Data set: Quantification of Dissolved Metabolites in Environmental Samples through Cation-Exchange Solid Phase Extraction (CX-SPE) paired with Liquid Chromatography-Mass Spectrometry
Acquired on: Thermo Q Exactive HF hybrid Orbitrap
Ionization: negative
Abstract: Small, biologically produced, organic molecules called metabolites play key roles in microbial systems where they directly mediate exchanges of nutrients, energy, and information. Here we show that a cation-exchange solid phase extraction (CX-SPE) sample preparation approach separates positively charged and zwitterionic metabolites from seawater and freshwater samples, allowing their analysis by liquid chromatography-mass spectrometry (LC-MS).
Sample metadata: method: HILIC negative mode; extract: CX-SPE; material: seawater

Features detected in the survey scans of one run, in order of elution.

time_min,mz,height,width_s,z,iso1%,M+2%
6.85,118.029,1.1e5,10,-,-,-
6.85,91.021,9.8e4,50,-,-,-
6.85,61.027,9.2e4,10,-,-,-
6.85,169.834,9.1e4,18,-,-,-
6.85,257.962,5.0e4,15,-,-,-
6.85,171.831,4.6e4,18,-,-,-
6.87,110.035,2.7e5,4,-,-,-
6.87,122.035,2.4e5,4,-,-,-
6.87,373.968,2.4e5,12,1,19,-
6.87,422.995,2.2e5,8,-,-,-
6.87,459.066,1.9e5,6,-,-,-
6.87,66.009,1.8e5,7,-,-,-
6.87,162.067,1.8e5,6,-,-,-
6.87,177.078,1.7e5,5,-,-,-
6.87,173.083,1.7e5,7,-,-,-
6.87,389.047,1.6e5,12,-,-,-
6.87,108.019,1.6e5,5,-,-,-
6.87,401.012,1.5e5,8,-,-,-
6.87,261.977,1.5e5,12,-,-,-
6.87,136.040,1.5e5,9,-,-,-
6.87,121.040,1.2e5,6,-,-,-
6.87,162.078,1.2e5,5,-,-,-
6.87,304.204,1.1e5,12,-,-,-
6.87,119.024,7.2e4,3,-,-,-
6.87,134.894,6.4e4,10,-,-,-
6.87,237.958,5.9e4,7,-,-,-
6.87,622.178,5.0e4,9,-,-,-
6.87,419.186,4.8e4,9,-,-,-
6.87,326.188,3.6e4,30,-,-,-
6.88,156.996,1.3e5,19,-,-,-
6.88,155.988,1.0e5,9,-,-,-
6.88,283.985,9.7e4,9,-,-,-
6.88,227.132,9.3e4,18,-,-,-
6.88,61.998,8.9e4,11,-,-,-
6.88,64.000,8.3e4,47,-,-,-
6.88,304.193,7.2e4,13,-,-,-
6.88,257.240,4.5e4,45,-,-,-
6.88,152.071,3.8e4,15,-,-,-
6.88,312.172,3.5e4,10,-,-,-
6.90,93.034,2.8e5,20,-,-,-
